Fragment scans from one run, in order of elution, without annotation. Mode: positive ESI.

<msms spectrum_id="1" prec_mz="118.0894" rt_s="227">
<moz>42.0359 42.9640 43.9292 45.0022 46.9682 51.0342 53.9842 55.0519 56.0133 58.0692 59.0738 65.0382 66.9044 67.9349 68.9336 69.9889 72.0317 74.9410 75.8844 81.0728 90.0045 91.0622</moz>
<relInt>57 57 57 57 57 57 57 57 57 1000 451 57 57 57 57 57 57 57 57 57 67 67</relInt>
</msms>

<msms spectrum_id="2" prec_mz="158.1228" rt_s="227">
<moz>42.0332 43.0184 44.0504 46.0271 54.9842 56.0480 57.0701 58.0671 69.0702 70.0665 71.0747 72.0806 73.0659 84.0841 86.0960 98.1013 98.9788 99.9796 102.0588 112.1170 119.0038 158.1207</moz>
<relInt>41 41 82 41 82 283 82 613 123 205 82 345 82 123 292 205 164 82 623 123 82 1000</relInt>
</msms>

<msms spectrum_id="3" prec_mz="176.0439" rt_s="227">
<moz>42.0323 44.0373 44.9805 46.9740 56.0554 58.0681 58.9971 60.0445 60.8903 68.0496 70.9977 72.0472 76.0240 83.0717 84.0480 86.0061 86.9942 102.0375 105.0030 112.0233 118.0903 130.0336</moz>
<relInt>61 61 61 61 61 61 901 123 61 123 61 123 61 61 726 1000 245 123 123 857 184 184</relInt>
</msms>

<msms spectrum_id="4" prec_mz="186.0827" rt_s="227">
<moz>58.9960 84.0442 84.9977 86.0074 91.0341 93.0606 98.0567 103.0051 103.9787 105.0347 106.0699 112.0099 113.0057 113.9713 122.1006 130.0336 139.1463 140.0280 140.1494 144.0932 168.0498 172.9918</moz>
<relInt>490 327 1000 163 163 327 327 327 163 163 163 163 327 163 163 163 140 140 140 163 163 163</relInt>
</msms>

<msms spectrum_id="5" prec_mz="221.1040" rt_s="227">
<moz>43.0174 55.9439 56.0501 58.0660 61.0165 68.0508 72.0472 74.0616 85.0003 88.0526 100.9741 102.0574 104.0604 131.9493 154.0107 157.0833 158.0836 167.1528 184.1534 186.0788 191.0850 204.1138</moz>
<relInt>400 171 1000 171 200 200 200 400 200 200 200 200 200 200 200 200 400 200 200 200 200 200</relInt>
</msms>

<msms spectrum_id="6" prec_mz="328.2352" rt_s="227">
<moz>57.0733 60.0597 70.0677 72.0806 84.0790 86.0974 88.0263 95.0889 98.9899 116.0724 138.0626 140.1095 154.9382 169.1428 172.9493 185.1693 196.9496 198.9645 214.9600 215.1496 226.9647 237.9994</moz>
<relInt>86 86 457 258 86 344 86 86 172 258 86 86 258 86 86 172 172 590 1000 172 172 172</relInt>
</msms>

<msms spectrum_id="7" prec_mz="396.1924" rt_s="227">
<moz>70.0665 98.9899 102.0616 103.0565 112.0560 120.0810 130.0512 142.8307 153.0791 175.1966 176.1130 198.9566 214.9579 222.9471 249.1341 267.1478 269.9714 271.0555 288.9468 301.1392 313.0860 320.9656</moz>
<relInt>49 49 49 98 49 1000 98 49 49 49 49 49 98 49 147 147 49 49 49 49 49 98</relInt>
</msms>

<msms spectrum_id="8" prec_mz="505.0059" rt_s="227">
<moz>112.0545 120.0810 130.0993 138.1071 144.0325 169.1977 240.1180 240.9703 262.1273 282.8849 284.6984 328.9150 333.0314 354.9443 360.9454 372.9545 384.9699 390.9740 393.3117 409.6888 444.9853 445.9315</moz>
<relInt>112 223 223 112 112 112 112 112 112 112 112 112 112 447 112 223 559 112 112 112 1000 112</relInt>
</msms>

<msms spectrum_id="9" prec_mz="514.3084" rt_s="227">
<moz>56.0828 113.1536 149.9704 155.0852 159.1154 167.1074 185.1732 199.1211 235.1569 240.1725 242.2657 247.1351 268.1779 279.8580 322.0239 339.2513 354.9470 358.0516 362.0195 367.2498 384.9561 514.3157</moz>
<relInt>250 250 250 500 250 250 250 250 250 250 250 250 1000 250 250 500 250 250 250 500 250 1000</relInt>
</msms>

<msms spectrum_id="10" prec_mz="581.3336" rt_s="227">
<moz>83.8832 86.0595 111.0822 135.1209 149.1403 150.8874 153.0930 155.0135 156.0001 165.1619 171.1189 201.9551 204.1600 244.1527 247.2610 265.2630 300.7443 307.6835 317.0699 339.3031 419.2736 427.3291</moz>
<relInt>57 57 57 57 57 57 57 712 57 57 57 57 57 57 114 228 57 57 171 1000 171 114</relInt>
</msms>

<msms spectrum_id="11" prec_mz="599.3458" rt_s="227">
<moz>78.0060 81.0349 95.0889 98.9899 101.0179 109.1107 112.0501 127.0461 155.0152 156.2021 173.0288 196.9950 247.2500 259.7935 265.2607 317.0849 339.3057 420.2727 427.3233 539.0225 563.3177 564.3122</moz>
<relInt>38 38 38 38 38 38 38 38 150 38 38 38 75 75 150 75 1000 75 75 75 112 75</relInt>
</msms>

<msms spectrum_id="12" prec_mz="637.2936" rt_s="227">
<moz>43.9861 121.0083 155.0240 206.8940 227.1743 259.1642 263.0018 299.0649 304.1464 305.8497 313.1009 317.0548 322.1475 325.1663 335.1069 339.2953 373.0251 387.3864 407.2660 435.2354 457.2321 637.2933</moz>
<relInt>115 115 230 115 115 115 115 115 230 115 115 115 460 230 115 575 115 115 115 460 345 1000</relInt>
</msms>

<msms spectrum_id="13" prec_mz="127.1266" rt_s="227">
<moz>41.0405 42.0359 43.0322 43.9935 44.9919 48.9575 50.0810 52.0300 53.0599 54.0369 55.9797 58.0714 58.9173 59.9607 62.9595 66.0474 68.0520 69.0480 74.0749 85.0781 92.0588 98.0457</moz>
<relInt>200 171 1000 171 171 171 171 171 171 400 171 171 171 171 171 171 800 200 171 800 200 200</relInt>
</msms>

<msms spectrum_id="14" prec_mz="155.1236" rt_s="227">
<moz>58.0639 58.9723 62.0262 67.0390 68.0520 70.0713 70.8889 71.9900 72.8799 83.0628 92.0615 96.9010 99.0516 107.0347 110.0774 112.0978 113.9534 117.1059 119.0760 120.0795 120.9342 150.0152</moz>
<relInt>333 333 333 333 667 286 286 286 286 667 333 286 333 286 286 333 667 333 667 1000 333 667</relInt>
</msms>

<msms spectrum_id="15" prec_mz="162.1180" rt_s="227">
<moz>43.0193 46.0310 56.0502 58.0671 60.0739 68.0532 70.0654 73.0131 74.0060 78.0358 80.9970 85.0379 86.0739 93.0308 94.0325 102.0546 103.0366 107.0667 115.9907 117.0496 121.0671 134.0726</moz>
<relInt>333 667 1000 333 333 333 333 333 333 333 333 333 333 333 333 333 333 667 333 333 333 1000</relInt>
</msms>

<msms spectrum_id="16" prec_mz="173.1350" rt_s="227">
<moz>41.0387 42.0350 44.0514 45.0343 55.0530 56.0491 57.0627 58.0660 59.0619 60.0565 67.0586 69.0725 71.0618 73.0648 80.1027 83.0000 86.0974 97.0698 99.0599 110.1010 118.0675 127.1238</moz>
<relInt>94 350 89 25 19 12 12 19 259 12 12 637 25 46 12 19 1000 19 19 19 19 105</relInt>
</msms>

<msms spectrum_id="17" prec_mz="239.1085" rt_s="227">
<moz>41.0369 45.0343 54.9853 56.9651 66.0063 69.0725 71.0511 71.9364 73.0660 86.1000 86.9471 95.0437 96.0823 98.9760 109.0300 110.9920 123.0483 126.0502 127.1381 134.0596 136.0931 167.0040</moz>
<relInt>31 31 92 31 31 61 31 31 31 92 31 31 31 1000 31 31 31 31 31 31 31 31</relInt>
</msms>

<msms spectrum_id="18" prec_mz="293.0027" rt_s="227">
<moz>56.0165 59.0641 61.9787 96.0507 98.9774 101.8871 109.9609 118.9395 135.0067 140.0464 160.9538 173.1509 176.7982 178.9650 182.8532 184.9534 191.1803 193.9300 199.0538 250.0224 261.8523 272.8588</moz>
<relInt>250 500 250 250 750 250 250 250 1000 250 500 250 250 250 250 250 250 214 250 250 250 250</relInt>
</msms>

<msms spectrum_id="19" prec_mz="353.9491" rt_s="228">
<moz>59.0619 70.9504 72.0425 110.0744 122.0712 127.8792 133.0056 142.9333 144.8721 152.0671 172.0929 185.0299 189.9523 198.9924 199.9848 211.9500 217.0048 239.9897 285.9116 313.9173 340.9362 341.9256</moz>
<relInt>1000 250 250 500 250 250 250 250 250 250 250 250 250 250 250 250 250 250 1000 500 750 500</relInt>
</msms>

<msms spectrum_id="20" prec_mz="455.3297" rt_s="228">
<moz>47.9538 59.0695 64.9940 81.9700 88.0421 97.1058 116.0407 134.0482 147.8457 159.0996 173.0289 189.9968 191.0793 199.9948 202.8350 261.0365 265.2746 266.2965 270.0108 271.1505 294.2989 322.2865</moz>
<relInt>250 250 250 250 250 250 250 1000 250 250 250 250 500 250 250 250 250 250 250 250 500 500</relInt>
</msms>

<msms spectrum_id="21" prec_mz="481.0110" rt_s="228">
<moz>47.0019 62.9026 99.0879 106.9489 134.0368 156.0441 160.9699 173.1380 186.1403 207.9446 208.7601 256.0043 277.8540 281.7256 288.9041 294.2965 308.9645 319.1430 322.6625 360.9563 392.3204 406.4187</moz>
<relInt>333 333 333 333 333 333 333 667 333 333 333 333 333 333 333 667 333 333 333 1000 667 667</relInt>
</msms>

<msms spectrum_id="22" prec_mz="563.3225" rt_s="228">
<moz>42.9742 63.8952 74.9472 103.8613 148.0696 164.0711 190.0859 221.2759 221.9223 236.1948 237.0639 268.1021 281.1574 285.7856 286.2705 320.2184 323.1903 331.3539 344.0103 352.6949 354.9181 360.9670</moz>
<relInt>1000 1000 1000 1000 1000 1000 1000 1000 1000 1000 1000 1000 1000 1000 1000 1000 1000 1000 1000 1000 1000 1000</relInt>
</msms>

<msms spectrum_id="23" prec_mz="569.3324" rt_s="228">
<moz>67.0667 76.9397 120.9435 123.1200 127.9491 144.0360 155.0136 187.1291 208.8617 226.0870 227.7871 229.0530 244.1419 253.0984 253.2482 274.7820 282.9560 288.9590 299.0603 308.0388 310.1984 327.3064</moz>
<relInt>500 500 500 500 500 500 1000 500 500 500 500 500 500 500 500 500 500 500 500 500 500 1000</relInt>
</msms>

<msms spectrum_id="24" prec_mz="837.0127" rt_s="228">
<moz>40.9155 56.0155 128.9191 145.0311 158.0890 202.1071 236.0998 240.1095 280.1780 282.8969 293.0778 327.3013 330.8092 338.4082 363.0875 373.8673 389.1064 404.8506 426.2726 453.2803 463.9524 489.7534</moz>
<relInt>500 500 500 500 1000 500 500 500 500 500 500 500 500 500 500 500 500 500 500 500 500 500</relInt>
</msms>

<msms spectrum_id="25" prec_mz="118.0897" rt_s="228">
<moz>41.0675 42.9438 44.0141 45.0324 46.9981 49.0224 51.0624 53.8923 55.0541 56.0512 58.0660 59.0749 62.9271 64.8932 65.0461 65.9857 70.0807 70.9552 71.0724 72.0783 91.0596 118.0919</moz>
<relInt>80 80 94 94 80 80 80 80 188 80 1000 375 94 80 94 80 80 80 80 80 188 188</relInt>
</msms>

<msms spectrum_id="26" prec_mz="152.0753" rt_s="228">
<moz>41.0387 42.0341 43.0276 55.0332 58.0682 59.0511 77.0347 79.0559 91.0556 92.0507 94.0503 97.0546 105.0665 106.0642 107.0754 108.0856 109.0961 110.0361 130.8507 134.0677 135.0328 152.0793</moz>
<relInt>34 39 34 39 79 39 39 79 39 79 39 39 39 549 1000 79 34 118 39 79 247 157</relInt>
</msms>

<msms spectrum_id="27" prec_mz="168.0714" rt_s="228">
<moz>40.9451 42.0332 45.0334 65.0382 67.0540 68.0532 69.0480 77.0421 81.0337 83.0525 84.0571 84.9939 85.9996 92.9224 94.0666 96.0493 106.0686 107.0754 122.0604 125.1100 149.0752 150.0652</moz>
<relInt>144 144 289 289 959 144 144 144 144 144 144 144 289 144 1000 289 433 289 722 289 289 722</relInt>
</msms>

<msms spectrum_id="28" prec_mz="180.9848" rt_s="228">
<moz>54.9853 71.9519 98.9774</moz>
<relInt>65 35 1000</relInt>
</msms>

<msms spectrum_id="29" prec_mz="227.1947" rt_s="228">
<moz>44.0495 54.9884 56.9449 58.0660 60.9595 67.0552 70.0677 71.9554 72.0783 72.9267 84.0855 84.9951 89.0658 96.0892 98.1055 98.9774 112.0740 114.0930 116.9858 157.1362 170.0727 184.0791</moz>
<relInt>24 71 24 24 24 47 94 71 24 24 24 71 24 24 24 1000 47 94 47 71 47 47</relInt>
</msms>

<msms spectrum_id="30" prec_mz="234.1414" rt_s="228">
<moz>40.0401 41.0405 45.0334 55.0582 59.0501 62.9372 71.9650 72.0831 73.0636 81.0716 83.0487 87.0310 90.0553 98.9746 101.0604 111.0468 123.0639 148.1124 150.1392 155.0766 173.0862 191.1628</moz>
<relInt>88 88 176 176 88 88 88 176 88 88 352 88 88 88 176 352 176 176 176 1000 439 594</relInt>
</msms>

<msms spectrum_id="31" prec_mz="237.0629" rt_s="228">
<moz>41.0405 56.0481 80.0499 82.0082 84.0455 93.0471 95.9667 101.0703 107.0623 108.0491 111.0423 112.0635 120.0826 124.0434 125.0738 126.0281 135.0834 137.0259 148.0919 151.0567 174.0620 181.1336</moz>
<relInt>155 155 155 78 387 78 78 78 155 155 78 78 78 78 1000 155 78 78 78 78 78 78</relInt>
</msms>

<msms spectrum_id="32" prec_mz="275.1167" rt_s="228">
<moz>50.0800 56.0544 59.0619 61.0121 66.8953 70.0701 81.0476 85.0275 86.8777 87.8998 98.9788 104.0533 107.0652 112.0382 113.0192 116.0725 125.0723 140.9275 155.0346 156.9513 195.2042 199.1113</moz>
<relInt>119 119 237 237 119 356 119 119 119 119 475 356 237 119 119 1000 237 237 356 356 237 237</relInt>
</msms>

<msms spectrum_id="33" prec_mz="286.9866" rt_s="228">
<moz>59.0619 63.9558 70.0642 88.8908 98.9774 104.0519 112.9266 115.0316 129.9920 152.0619 153.9864 154.9348 155.9318 157.1028 172.9476 180.9275 183.1156 196.9497 198.9666 206.9002 214.9642 232.9661</moz>
<relInt>69 69 69 69 137 69 137 69 69 69 69 1000 69 137 343 69 69 343 563 69 832 137</relInt>
</msms>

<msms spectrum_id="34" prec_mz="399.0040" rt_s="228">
<moz>58.0104 70.0677 71.0902 136.0652 154.9348 184.9554 198.9666 210.9915 214.9622 226.9606 236.9449 238.9567 244.9771 256.9699 266.9528 286.9867 308.9719 312.9246 316.9950 338.9772 340.9336 356.9783</moz>
<relInt>222 222 222 111 222 222 333 222 222 444 222 222 444 333 1000 222 444 333 871 799 333 222</relInt>
</msms>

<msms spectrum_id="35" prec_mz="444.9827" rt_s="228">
<moz>59.0609 86.9799 132.9376 147.0487 150.8357 169.8382 177.1422 226.9606 236.9406 240.8592 244.8011 244.9727 256.9767 270.2580 278.9561 294.9454 312.9296 313.9497 316.9650 324.9892 354.9552 384.9564</moz>
<relInt>333 333 333 333 333 333 333 333 333 333 333 667 667 333 667 333 1000 333 333 667 667 1000</relInt>
</msms>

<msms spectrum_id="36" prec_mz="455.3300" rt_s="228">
<moz>42.9023 49.0648 69.0714 72.0330 73.0792 88.0461 97.0837 103.9473 114.0570 116.0331 121.1104 123.1153 133.1029 134.0433 143.8673 145.0599 145.8446 191.0696 196.2148 265.2609 294.2868 322.2966</moz>
<relInt>114 114 114 114 114 114 114 114 114 227 114 114 114 454 114 114 114 227 227 341 1000 227</relInt>
</msms>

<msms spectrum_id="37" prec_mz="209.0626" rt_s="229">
<moz>77.9527 81.0489 86.9813 124.0638 137.0853 152.0863 153.1419 154.8440 154.9455 155.8846 156.8634 157.9849 158.1563 158.9172 159.9571 160.1722 161.0307 162.1884 165.0394 192.1105 193.1247 194.1827</moz>
<relInt>500 1000 500 500 500 428 428 428 428 428 428 500 428 428 428 428 428 428 428 500 500 500</relInt>
</msms>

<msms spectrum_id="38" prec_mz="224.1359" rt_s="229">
<moz>59.0501 71.0298 73.0661 78.9873 84.0031 89.1176 98.9775 99.9854 100.9842 110.9832 112.0934 119.0516 121.0827 127.0305 132.0560 134.0581 136.0654 142.0376 150.0584 152.0725 162.1311 164.0731</moz>
<relInt>333 333 333 333 333 333 667 333 667 333 333 667 333 333 333 333 1000 667 333 333 333 667</relInt>
</msms>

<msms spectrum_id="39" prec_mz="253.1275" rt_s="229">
<moz>56.9651 60.0457 96.0838 98.1000 98.9566 100.9941 101.9965 110.0819 111.0587 113.0253 118.9197 120.0858 124.1030 128.9894 129.9921 135.0591 136.0588 137.0540 144.0934 153.0428 162.0381 166.0846</moz>
<relInt>473 777 118 355 118 473 118 118 118 118 118 1000 118 473 237 118 237 118 118 118 237 237</relInt>
</msms>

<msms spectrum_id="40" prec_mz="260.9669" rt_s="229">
<moz>46.0673 47.9782 65.9538 85.0393 98.9775 99.9826 109.0742 112.0190 113.0597 120.0827 121.0966 128.9591 129.9969 134.0972 155.0470 163.0791 194.2278 228.7810 238.7701 238.9678 240.9270 250.2271</moz>
<relInt>134 134 134 134 1000 537 134 134 134 134 134 134 134 268 134 115 134 134 134 134 134 134</relInt>
</msms>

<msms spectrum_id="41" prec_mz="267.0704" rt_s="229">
<moz>65.0303 85.0328 86.0297 98.9929 110.9358 112.9252 134.0369 136.0637 137.0672 138.0595 146.8649 150.0550 152.0396 152.9159 162.1043 168.8891 194.9335 224.8886 232.0984 241.2216 247.1245 250.1182</moz>
<relInt>333 1000 333 333 333 667 667 333 1000 333 333 333 333 333 333 333 333 333 333 333 333 333</relInt>
</msms>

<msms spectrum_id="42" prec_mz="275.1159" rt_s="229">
<moz>40.9470 56.0523 57.0850 61.0144 70.0678 71.0867 81.0439 95.0424 98.9803 101.0181 104.0549 112.9267 114.9519 116.0711 122.0962 126.1056 132.9895 135.0509 140.9177 152.0482 155.0330 184.9498</moz>
<relInt>132 265 132 265 738 132 265 132 397 132 397 132 132 1000 132 132 132 132 132 132 265 265</relInt>
</msms>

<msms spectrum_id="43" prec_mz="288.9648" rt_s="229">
<moz>57.0351 67.0575 72.0449 81.0464 84.9693 100.0416 112.0458 115.0091 116.0726 118.0554 146.9143 152.8030 154.9350 156.0741 157.9513 165.0629 184.9479 186.0216 186.1271 189.1089 198.9351 265.9437</moz>
<relInt>333 333 333 333 333 1000 333 333 333 333 333 333 333 667 333 333 333 286 286 286 333 333</relInt>
</msms>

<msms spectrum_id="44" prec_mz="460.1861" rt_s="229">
<moz>50.0124 98.9789 104.0534 110.0745 133.0852 156.0811 165.0683 180.0516 184.0793 191.1319 205.1314 236.7440 254.9398 256.9769 261.0208 269.0997 287.1251 295.1146 296.8748 297.9606 305.8797 419.1016</moz>
<relInt>134 134 268 401 134 1000 134 134 134 134 134 134 134 914 134 134 401 134 134 134 134 268</relInt>
</msms>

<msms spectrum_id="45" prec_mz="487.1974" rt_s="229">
<moz>55.0145 110.0686 112.0547 115.9485 146.1895 156.0847 189.0393 198.2103 208.1881 214.7976 232.8656 240.7962 244.1048 266.9485 312.9373 323.7240 338.9879 344.2896 354.9555 368.9977 399.8473 439.7748</moz>
<relInt>14 14 1000 14 14 14 14 14 14 14 14 14 72 14 29 14 14 14 14 14 14 29</relInt>
</msms>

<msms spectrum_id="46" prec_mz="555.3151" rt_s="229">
<moz>49.9548 57.0712 69.0703 71.0879 83.0859 85.1171 95.0890 97.1018 98.9859 109.1050 111.1194 112.0532 123.1201 155.0155 239.2416 299.0557 313.2855 317.0754 383.2931 393.2567 401.3015 537.3052</moz>
<relInt>30 30 59 59 89 30 59 89 59 59 30 162 59 1000 263 59 643 163 59 148 118 89</relInt>
</msms>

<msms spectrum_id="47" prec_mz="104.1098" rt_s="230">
<moz>40.9389 42.0096 43.0295 44.0505 45.0362 46.9856 48.0318 53.0630 56.0545 57.0861 57.8981 58.0682 58.9497 59.0750 60.0827 62.9885 65.0666 66.0360 67.8887 68.0184 70.0713 104.1108</moz>
<relInt>73 73 85 256 341 73 73 73 73 73 73 1000 73 170 854 73 73 73 73 73 73 170</relInt>
</msms>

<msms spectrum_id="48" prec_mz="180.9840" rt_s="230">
<moz>54.9863 71.9543 98.9775</moz>
<relInt>74 38 1000</relInt>
</msms>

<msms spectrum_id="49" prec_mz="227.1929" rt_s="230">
<moz>42.9493 51.9601 54.9863 56.9630 59.0577 70.0654 71.9519 72.0807 84.0843 84.9965 86.0962 96.0852 96.9315 98.0973 98.9761 103.0081 107.0581 109.8726 112.0413 114.0931 157.1346 184.0755</moz>
<relInt>17 17 70 17 17 87 114 17 35 35 17 35 17 17 1000 35 17 17 35 52 35 35</relInt>
</msms>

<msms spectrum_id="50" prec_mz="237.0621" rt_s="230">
<moz>43.9740 56.0566 69.0481 83.0091 84.0456 84.9952 94.0272 96.0838 98.9775 107.0654 108.0492 110.0524 112.9894 114.8765 115.8532 124.0043 125.0740 126.0251 135.1081 137.0244 192.0501 216.8684</moz>
<relInt>48 48 48 48 344 48 48 48 97 48 97 48 48 48 48 48 1000 145 48 97 48 48</relInt>
</msms>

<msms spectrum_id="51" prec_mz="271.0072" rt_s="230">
<moz>56.9683 98.9817 100.9912 110.9788 124.0904 128.9910 134.0630 140.0731 148.0800 149.0736 150.0567 152.0742 156.9673 163.0917 166.0792 175.0964 176.0946 180.9731 198.9807 207.0804 219.0844 220.0965</moz>
<relInt>141 85 479 56 56 620 415 85 56 206 141 1000 56 56 56 113 180 56 206 56 260 85</relInt>
</msms>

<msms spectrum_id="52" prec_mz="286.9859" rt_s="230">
<moz>44.0262 56.9619 81.0451 91.8837 98.9761 99.9348 100.0767 100.9715 107.0595 112.9282 113.9940 116.0650 128.9894 152.0742 154.9385 172.9496 196.9499 198.9608 214.9603 220.0924 226.9566 243.1769</moz>
<relInt>47 47 47 47 93 47 47 47 47 93 47 47 140 186 566 140 286 455 1000 93 93 93</relInt>
</msms>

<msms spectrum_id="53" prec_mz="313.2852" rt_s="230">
<moz>57.0712 67.0575 91.0597 95.0931 96.0631 100.1049 137.0508 150.8825 154.9350 156.9743 168.9695 172.9810 178.9840 196.9480 198.9708 199.9930 208.1334 210.0008 214.9686 225.9795 226.9566 227.2891</moz>
<relInt>1000 500 1000 500 500 500 500 500 1000 500 500 500 500 500 1000 500 500 500 500 500 500 500</relInt>
</msms>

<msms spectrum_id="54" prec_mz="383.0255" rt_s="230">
<moz>69.8820 73.1033 85.8655 157.0166 158.9101 168.9841 182.0845 190.9532 198.8003 220.9710 228.9979 229.9069 230.8711 234.9871 247.1311 250.9813 261.9458 276.2402 280.7526 292.9818 323.0214 334.3335</moz>
<relInt>500 500 500 500 500 500 500 500 500 1000 1000 500 500 500 500 1000 500 500 500 1000 1000 1000</relInt>
</msms>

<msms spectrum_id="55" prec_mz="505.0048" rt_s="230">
<moz>41.0442 73.9239 134.9872 148.0390 159.9553 203.2096 205.1072 209.9825 233.2775 262.9612 292.0853 293.0059 297.1897 312.9423 340.9209 341.2558 342.9453 354.9529 356.1639 372.9687 384.9513 444.9831</moz>
<relInt>153 153 153 153 153 153 153 153 153 153 153 153 153 613 153 153 153 613 153 307 767 1000</relInt>
</msms>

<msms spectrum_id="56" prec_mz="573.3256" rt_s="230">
<moz>71.8792 83.0885 86.8856 97.9275 110.0554 131.1403 137.8433 149.0684 149.9982 151.8992 155.0155 173.0272 239.2416 249.7294 313.2830 314.2888 393.2511 401.3015 414.9632 452.9876 537.3052 555.3286</moz>
<relInt>28 55 28 55 28 28 28 28 28 28 83 55 55 55 1000 55 55 55 55 55 83 55</relInt>
</msms>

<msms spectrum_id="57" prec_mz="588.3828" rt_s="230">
<moz>60.0468 101.0774 155.0120 160.1580 198.0955 216.1137 219.2217 234.1175 237.2178 239.2546 241.9665 250.8900 254.9107 255.1127 255.9821 265.9666 304.1248 311.2664 313.2855 335.0946 354.2886 526.9862</moz>
<relInt>201 100 100 100 100 201 100 100 100 100 100 100 100 100 100 100 201 1000 302 201 201 201</relInt>
</msms>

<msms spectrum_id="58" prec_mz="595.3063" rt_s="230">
<moz>93.8855 133.0933 136.9767 175.1857 211.1490 257.8788 265.0071 268.2773 280.7267 281.0022 283.3322 284.6894 296.7005 311.2615 378.3292 378.7038 379.9574 386.1351 405.9942 415.2438 474.9940 595.3082</moz>
<relInt>131 131 131 131 131 131 131 131 131 131 131 131 131 262 131 131 131 131 131 262 394 1000</relInt>
</msms>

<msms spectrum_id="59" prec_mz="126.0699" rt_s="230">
<moz>40.9452 41.9541 43.0295 44.0160 45.0221 45.9767 49.0580 49.9598 51.0454 51.9187 52.9812 54.0360 54.8947 55.8999 62.0529 70.0314 71.0583 72.9089 81.0478 84.9992 96.0564 109.0802</moz>
<relInt>214 214 214 214 214 214 214 214 214 214 214 214 250 214 214 250 214 214 1000 250 500 250</relInt>
</msms>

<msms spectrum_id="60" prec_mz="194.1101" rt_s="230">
<moz>59.0599 64.9466 74.0594 82.0593 98.0681 100.0811 103.0425 108.0873 112.0355 121.0906 122.0637 125.0584 130.9908 134.0696 146.0878 147.0985 148.0785 149.9295 158.0787 179.8162 185.9644 186.8739</moz>
<relInt>1000 500 500 500 500 500 500 500 500 500 500 500 500 428 500 500 1000 500 500 500 500 500</relInt>
</msms>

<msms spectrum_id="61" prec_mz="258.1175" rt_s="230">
<moz>43.0351 56.0566 71.0536 74.0062 81.0478 83.0617 85.0290 98.9790 99.9784 100.9744 104.1152 109.0435 112.0578 112.9268 116.9891 121.1401 126.0694 127.0370 142.9387 153.0499 154.0426 155.0296</moz>
<relInt>20 20 39 39 20 39 79 772 39 20 20 39 20 20 39 20 1000 20 20 20 20 59</relInt>
</msms>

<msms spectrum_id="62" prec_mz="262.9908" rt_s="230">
<moz>65.0723 70.0667 72.0796 78.9861 82.9938 98.9762 100.9744 101.9711 104.9947 110.8664 111.0662 112.9074 115.0243 120.0844 126.0726 127.0259 148.9931 154.9422 164.0481 195.9180 203.0836 235.0994</moz>
<relInt>334 667 334 334 334 1000 334 667 667 334 334 334 334 334 1000 334 334 667 334 334 334 667</relInt>
</msms>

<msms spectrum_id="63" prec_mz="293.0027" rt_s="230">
<moz>58.9692 98.0932 98.9832 116.0213 135.0151 148.0374 159.0042 160.9524 163.0201 184.1920 190.0224 191.0894 192.0347 192.7833 195.8000 196.1561 197.8110 198.0008 232.9731 251.2734 263.0823 278.8112</moz>
<relInt>333 333 333 333 667 333 333 1000 333 333 333 286 286 286 286 286 286 286 667 333 333 333</relInt>
</msms>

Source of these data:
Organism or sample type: Homo sapiens
MS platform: ABI Sciex 6600 TripleTOF
Preparation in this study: Cells extracted with acetonitrile:methanol:water 2:2:1 with labeled internal standards, homogenized, sonicated, dried, reconstituted in 50% acetonitrile; HILIC (BEH Amide) UPLC with TripleTOF 6600 IDA, positive mode.
Material: breast cancer cells
Genotype: wild type
Strain: MCF-7
This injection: chromatography: Reversed phase; ACQUITY UPLC BEH Amide (100 x 2.1mm,1.7um)
Study: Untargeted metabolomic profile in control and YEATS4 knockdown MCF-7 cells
